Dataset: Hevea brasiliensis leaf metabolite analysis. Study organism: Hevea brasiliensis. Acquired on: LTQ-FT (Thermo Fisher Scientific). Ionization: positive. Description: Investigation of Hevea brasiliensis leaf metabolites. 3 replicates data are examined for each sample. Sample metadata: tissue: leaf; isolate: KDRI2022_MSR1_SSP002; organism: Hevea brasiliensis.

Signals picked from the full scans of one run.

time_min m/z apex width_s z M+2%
16.32 709.267 5.8e3 6 - -
16.32 266.233 5.7e3 63 - -
16.32 311.988 5.1e3 19 - -
16.32 1120.729 5.0e3 16 - -
16.32 405.197 3.8e3 32 - -
16.32 799.241 3.7e3 8 - -
16.32 235.174 3.6e3 13 - -
16.34 303.112 1.6e4 11 1 -
16.34 520.221 1.1e4 9 - -
16.34 445.129 1.0e4 6 - -
16.34 348.113 9.8e3 6 - -
16.34 572.234 5.7e3 9 - -
16.37 303.116 1.1e4 9 - -
16.37 985.416 9.7e3 14 1 -
16.37 1124.650 5.2e3 35 - -
16.37 303.122 5.0e3 11 - -
16.40 379.039 1.9e4 36 - -
16.40 325.101 1.4e4 8 - -
16.40 491.336 8.7e3 25 - -
16.40 695.220 6.8e3 6 - -
16.40 610.212 5.1e3 26 - -
16.40 843.408 4.2e3 16 - -
16.42 843.456 1.5e4 10 1 -
16.42 304.641 1.3e4 18 - -
16.42 843.438 5.3e3 18 - -
16.45 432.148 6.8e3 11 - -
16.51 533.038 2.2e4 8 - -
16.51 492.012 2.0e4 11 - -
16.51 430.065 1.6e4 8 - -
16.51 457.003 1.5e4 8 - -
16.51 435.020 1.2e4 11 - -
16.51 553.261 9.7e3 11 - -
16.51 498.029 8.3e3 8 - -
16.51 452.047 6.2e3 8 - -
16.51 427.193 6.2e3 8 - -
16.51 405.458 6.0e3 15 - -
16.51 311.001 4.3e3 15 - -
16.51 208.039 3.7e3 7 - -
16.53 519.102 7.0e3 6 - -
16.56 457.118 7.1e3 11 - -
16.56 452.163 6.1e3 13 - -
16.61 534.239 2.1e4 8 1 -
16.61 539.195 1.8e4 6 1 -
16.64 405.207 5.2e3 11 - -
16.69 811.905 7.2e3 10 - -
16.69 249.206 5.3e3 20 - -
16.72 540.946 5.9e3 6 - -
16.75 469.354 1.5e4 31 1 -
16.75 271.188 1.4e4 50 - -
16.75 304.634 7.7e3 36 - -
16.75 405.208 6.1e3 10 2 -
16.75 311.001 5.6e3 10 - -
16.75 309.004 5.2e3 26 - -
16.75 473.127 5.2e3 10 - -
16.75 208.039 5.2e3 14 - -
16.75 405.459 5.1e3 19 - -
16.75 451.192 4.3e3 6 - -
16.77 305.142 6.4e3 66 - -
16.80 553.261 1.1e4 16 - -
16.80 266.233 4.2e3 22 - -
16.83 867.214 1.8e4 13 1 17
16.83 889.197 6.8e3 10 1 -
16.86 867.198 7.4e3 13 1 -
16.88 540.947 6.0e3 8 - -
16.88 382.029 3.6e3 10 - -
16.91 457.130 5.6e3 6 - -
16.96 309.004 5.0e3 11 - -
16.99 208.039 4.8e3 87 - -
16.99 452.172 3.9e3 11 - -
17.02 397.181 8.1e3 6 - -
17.02 249.206 7.4e3 21 - -
17.02 339.105 6.0e3 8 - -
17.02 457.118 5.4e3 8 - -
17.02 519.102 4.5e3 10 - -
17.02 452.163 4.2e3 10 - -
17.02 382.029 3.8e3 8 - -
17.04 379.039 1.9e4 18 - -
17.04 305.142 6.2e3 11 - -
17.04 305.136 5.4e3 61 - -
17.04 405.459 5.2e3 11 - -
17.04 541.281 4.5e3 8 - -
17.04 324.207 3.9e3 45 - -
17.04 311.001 3.7e3 21 - -
17.07 457.132 2.2e4 8 - -
17.15 380.032 2.6e4 8 1 -
17.15 236.184 1.1e4 11 - -
17.15 469.353 1.1e4 7 - -
17.15 305.142 4.3e3 8 - -
17.18 382.171 2.1e4 10 - -
17.18 404.153 1.1e4 8 - -
17.20 236.185 7.6e3 11 - -
17.23 471.148 4.2e3 10 - -
17.26 469.354 1.6e4 16 - -
17.26 304.642 1.1e4 8 - -
17.26 814.989 9.2e3 64 - -
17.26 816.986 7.9e3 64 1 -
17.26 491.336 5.9e3 37 - -
17.26 311.001 4.7e3 16 - -
17.26 1124.648 4.2e3 16 - -
17.34 545.184 1.0e4 10 - -
17.34 311.995 9.5e3 7 - -
17.34 540.229 5.3e3 8 - -
17.37 220.118 4.3e3 8 - -
17.39 629.242 5.6e3 13 - -
17.39 309.004 4.2e3 11 - -
17.39 624.286 4.1e3 8 - -
17.42 377.042 2.6e4 11 - -
17.42 553.930 4.6e3 37 - -
17.42 818.984 4.2e3 64 - -
17.45 487.142 2.4e4 8 1 -
17.45 379.039 1.8e4 21 - -
17.45 482.187 1.3e4 8 - -
17.45 311.995 1.3e4 16 1 -
17.45 304.642 9.5e3 8 - -
17.45 304.635 8.0e3 11 2 -
17.47 429.210 7.2e3 6 - -
17.47 492.184 6.7e3 8 - -
17.47 305.142 6.4e3 54 - -
17.47 311.001 4.5e3 8 - -
17.47 266.233 4.2e3 13 - -
17.47 579.270 3.8e3 16 - -
17.50 304.634 7.8e3 27 2 -
17.50 405.208 6.3e3 40 - -
17.50 470.357 6.1e3 10 - -
17.50 383.131 5.8e3 10 - -
17.50 309.004 5.6e3 21 - -
17.50 491.180 3.6e3 8 - -
17.53 382.029 5.5e3 11 - -
17.53 378.176 4.9e3 8 - -
17.58 343.139 5.1e3 6 - -
17.69 384.105 1.1e4 10 - -
17.69 311.995 9.9e3 10 - -
17.69 405.447 4.4e3 126 - -
17.71 470.357 5.0e3 14 - -
17.71 266.233 5.0e3 10 - -
17.71 821.392 4.6e3 8 2 -
17.71 369.115 4.0e3 10 - -
17.71 553.930 4.0e3 45 - -
17.74 388.124 4.3e3 10 - -
17.74 364.160 4.2e3 10 - -
17.77 425.106 1.3e4 10 - -
17.77 420.150 8.3e3 11 - -
17.77 392.098 6.0e3 5 - -
17.77 385.114 5.6e3 14 - -
17.77 236.180 3.7e3 14 - -
17.82 415.197 4.2e3 18 - -
17.85 379.038 1.7e4 16 - -
17.85 249.206 6.0e3 35 - -
17.85 370.117 5.6e3 10 - -
17.85 305.136 5.4e3 14 - -
17.85 391.158 4.9e3 10 - -
17.85 386.202 4.8e3 8 - -
17.85 311.001 4.1e3 6 - -
17.85 453.128 3.7e3 6 - -
17.87 570.827 4.1e3 18 - -
17.93 469.354 2.1e4 41 - -
17.93 821.908 1.4e4 47 1 -
17.93 311.995 1.3e4 11 1 -
17.93 271.188 1.2e4 15 - -
17.93 540.613 1.1e4 119 3 -
17.93 553.596 1.1e4 61 - -
17.93 304.634 9.3e3 21 - -
17.93 631.263 8.7e3 26 - -
17.93 405.208 5.8e3 8 2 -
17.93 309.004 5.3e3 14 - -
17.93 377.032 5.2e3 85 - -
17.93 391.284 3.7e3 19 - -
17.95 570.325 5.6e3 13 - -
18.06 595.145 5.2e3 11 - -
18.09 459.080 1.1e4 6 - -
18.09 398.113 1.0e4 5 - -
18.09 393.158 6.7e3 6 - -
18.09 248.066 4.8e3 13 - -
18.11 811.403 1.3e4 150 - -
18.11 375.128 1.2e4 8 1 -
18.14 397.100 2.0e4 10 1 -
18.14 397.107 1.6e4 10 - -
18.14 749.251 1.2e4 6 - -
18.14 394.102 1.1e4 8 - -
18.14 491.336 9.8e3 27 - -
18.14 771.233 9.5e3 6 - -
18.14 419.093 4.5e3 10 - -
18.17 379.039 2.1e4 14 - -
18.17 375.129 2.1e4 5 1 -
18.17 248.068 1.6e4 10 - -
18.17 392.145 1.3e4 10 - -
18.17 304.641 1.2e4 26 - -
18.17 311.995 1.1e4 13 - -
18.17 307.994 1.0e4 142 1 -
18.17 350.145 1.0e4 6 - -
18.17 392.151 9.6e3 8 - -
18.17 465.098 8.0e3 10 - -
18.17 355.092 7.5e3 10 - -
18.17 527.069 6.3e3 13 - -
18.17 405.459 5.8e3 21 - -
18.17 248.064 5.6e3 11 - -
18.17 687.212 5.5e3 6 - -
18.17 561.840 5.0e3 21 - -
18.17 266.233 4.4e3 6 - -
18.17 475.053 4.2e3 6 - -
18.17 589.273 4.0e3 6 - -
18.17 375.119 3.9e3 6 - -
18.19 271.188 1.4e4 44 - -
18.19 249.206 8.0e3 16 - -
18.19 311.001 5.8e3 39 - -
18.19 317.120 5.4e3 10 - -
18.19 405.447 4.5e3 42 - -
18.19 355.097 4.4e3 13 - -
18.22 423.184 1.9e4 10 - -
18.22 418.228 3.7e3 8 - -
18.25 408.186 4.5e3 8 - -
18.27 1123.648 7.6e3 30 - -
18.27 317.121 7.3e3 6 - -
18.27 405.459 4.6e3 9 - -
18.30 304.642 1.1e4 14 - -
18.30 249.207 6.0e3 26 - -
18.30 415.197 5.6e3 18 - -
18.38 266.233 4.3e3 28 - -
18.40 491.336 7.7e3 20 - -
18.40 540.947 7.7e3 38 - -
18.40 405.197 4.8e3 93 - -
18.43 311.995 1.6e4 65 - -
18.43 305.142 6.4e3 15 - -
18.43 314.179 6.4e3 10 - -
18.43 612.209 5.8e3 48 - -
18.43 405.208 5.3e3 21 - -
18.43 309.004 5.1e3 28 - -
18.46 319.130 2.4e4 10 1 -
18.46 319.134 2.1e4 10 - -
18.46 553.310 1.1e4 10 1 -
18.46 304.634 8.5e3 23 - -
18.46 314.174 7.4e3 7 - -
18.46 381.107 7.1e3 7 - -
18.46 843.455 6.3e3 20 1 -
18.46 1120.729 4.2e3 10 - -
18.46 927.411 3.8e3 10 - -
18.49 369.116 7.2e3 8 - -
18.49 364.160 5.8e3 8 - -
18.52 746.236 1.4e4 12 1 -
18.52 751.191 1.2e4 15 1 -
18.52 818.414 3.8e3 17 - -
18.57 382.029 5.3e3 18 - -
18.57 309.004 4.9e3 13 - -
18.60 405.208 6.1e3 37 - -
18.60 208.039 5.2e3 20 - -
18.60 608.268 4.7e3 18 - -
18.63 304.641 1.1e4 30 - -
18.63 305.137 5.0e3 17 - -
18.63 311.001 3.8e3 21 - -
18.65 347.131 5.6e3 10 - -
18.65 405.458 3.8e3 10 - -
18.68 415.055 6.2e3 10 - -
18.71 353.084 8.8e3 10 - -
18.82 271.188 1.0e4 8 - -
18.82 540.946 5.1e3 13 - -
18.87 511.142 1.2e4 10 1 -
18.87 625.211 1.2e4 10 1 -
18.87 620.255 6.9e3 13 - -
18.87 309.004 4.2e3 10 - -
18.87 553.930 3.7e3 13 - -
18.90 506.187 1.4e4 10 1 -
18.90 304.641 1.1e4 21 - -
18.90 304.634 8.5e3 6 2 -
18.90 381.036 8.2e3 14 - -
18.90 382.029 4.6e3 21 - -
18.93 570.325 6.4e3 68 - -
18.93 818.984 6.1e3 40 - -
19.00 814.989 8.7e3 45 - -
19.00 381.036 8.1e3 5 - -
19.00 304.635 7.8e3 8 - -
19.00 541.281 4.6e3 37 - -
19.00 311.001 4.3e3 14 - -
19.09 236.184 1.2e4 19 - -
19.09 304.634 7.1e3 8 - -
19.09 570.827 6.6e3 8 - -
19.09 470.357 6.1e3 19 - -
19.09 553.930 3.9e3 16 - -
19.09 487.179 3.8e3 10 - -
19.11 1123.647 7.8e3 27 - -
19.14 309.004 4.7e3 16 - -
19.22 379.039 2.2e4 52 - -
19.22 304.641 1.4e4 13 - -
19.22 249.206 8.2e3 59 - -
19.22 405.459 6.5e3 67 - -
19.22 470.357 6.3e3 19 - -
19.22 453.139 6.1e3 5 - -
19.22 405.196 5.6e3 38 - -
19.24 311.001 6.1e3 11 - -
19.30 307.081 1.1e4 10 - -
19.30 595.145 7.9e3 11 - -
19.30 266.233 4.7e3 43 - -
19.38 381.036 7.7e3 6 - -
19.38 309.004 5.1e3 14 - -
19.38 405.450 4.3e3 13 - -
19.40 208.039 6.3e3 79 - -
19.48 541.281 4.3e3 35 - -
19.51 311.995 1.2e4 16 - -
19.51 627.298 1.1e4 11 - -
19.51 380.023 1.1e4 192 - -
19.51 309.991 8.1e3 194 1 -
19.51 405.208 6.4e3 14 - -
19.51 811.904 5.9e3 35 - -
19.51 405.196 5.6e3 11 2 -
19.51 821.391 3.9e3 36 - -
19.53 304.634 7.9e3 19 - -
19.53 309.004 6.3e3 19 - -
19.59 311.995 1.2e4 8 - -
19.64 469.354 1.9e4 41 - -
19.64 381.036 8.9e3 30 - -
19.64 405.208 6.2e3 11 - -
19.64 305.136 6.2e3 49 - -
19.64 405.447 4.1e3 36 - -
19.64 392.149 3.7e3 11 - -
19.64 415.449 3.6e3 14 - -
19.67 236.184 1.2e4 35 - -
19.67 540.612 1.1e4 25 - -
19.67 304.634 9.1e3 14 - -
19.67 491.336 7.1e3 20 - -
19.67 610.212 6.3e3 16 - -
19.67 553.931 5.7e3 13 - -
19.67 405.196 5.7e3 20 - -
19.67 236.180 4.4e3 78 - -
19.72 566.208 1.2e4 9 1 -
19.72 305.144 4.3e3 9 - -
19.75 571.164 2.0e4 11 1 -
19.75 571.142 3.9e3 8 - -
19.77 633.135 8.8e3 11 - -
19.80 379.038 1.9e4 9 - -
19.80 1123.647 8.1e3 76 - -
19.80 486.160 4.6e3 11 - -
19.85 304.641 1.2e4 20 - -
19.85 551.352 3.7e3 28 - -
19.87 311.001 5.6e3 25 - -
19.87 371.167 4.1e3 9 - -
19.90 433.146 1.1e4 11 - -
19.90 382.170 5.3e3 8 - -
19.90 366.212 3.9e3 8 - -
19.93 377.042 2.5e4 8 - -
19.93 304.634 7.4e3 23 - -
19.93 465.194 6.8e3 9 - -
19.93 346.080 5.9e3 5 - -
19.93 382.171 5.8e3 11 - -
19.93 492.339 3.8e3 61 - -
19.95 469.134 1.3e4 9 - -
19.95 352.098 6.4e3 6 - -
19.95 428.192 5.0e3 6 - -
19.95 266.233 4.8e3 28 - -
19.95 414.068 4.1e3 6 - -
19.98 281.102 5.1e3 6 - -
19.98 491.111 4.9e3 19 - -
19.98 821.894 4.9e3 37 - -
20.00 279.155 1.9e4 11 - -
20.00 381.036 7.2e3 9 - -
20.00 612.209 7.0e3 39 - -
20.00 311.001 4.7e3 28 - -
20.00 415.198 3.7e3 61 - -
20.03 545.232 2.5e4 8 - -
20.03 469.354 2.1e4 20 1 -
20.03 607.203 2.0e4 6 1 -
20.03 469.134 2.0e4 6 - -
20.03 346.081 1.8e4 8 - -
20.03 311.995 1.6e4 26 - -
20.03 284.105 1.3e4 11 - -
20.03 1119.726 1.3e4 356 - -
20.03 304.641 1.3e4 19 - -
20.03 352.098 1.2e4 6 - -
20.03 843.455 1.2e4 8 1 -
20.03 474.173 1.1e4 11 - -
20.03 414.069 8.7e3 8 - -
20.03 491.336 7.5e3 33 - -
20.03 212.081 6.8e3 11 - -
20.03 892.385 6.4e3 8 - -
20.03 491.100 5.8e3 12 - -
20.03 279.150 5.5e3 8 - -
20.03 405.196 5.3e3 26 - -
20.03 570.827 5.3e3 8 - -
20.03 405.458 5.1e3 26 - -
20.03 279.153 5.0e3 11 - -
20.03 553.086 5.0e3 14 - -
20.03 387.108 4.8e3 9 - -
20.03 266.233 4.1e3 14 - -
20.03 420.086 4.0e3 9 - -
20.03 346.073 3.7e3 9 - -
20.06 284.108 9.9e3 11 - -
20.06 1124.650 7.5e3 71 - -
20.06 510.194 5.3e3 9 - -
20.06 325.137 4.1e3 8 - -
20.08 359.745 4.0e3 39 - -
20.11 595.145 7.2e3 12 - -
20.13 522.182 7.2e3 9 - -
20.13 818.414 3.9e3 36 - -
20.16 383.095 2.1e4 6 1 -
20.16 445.065 6.8e3 6 - -
20.16 527.138 6.2e3 9 - -
20.16 208.039 4.6e3 11 - -
20.16 383.085 4.2e3 9 - -
20.18 378.140 1.8e4 8 - -
20.21 379.039 2.0e4 14 - -
20.21 818.984 6.9e3 41 - -
20.21 378.175 5.6e3 5 - -
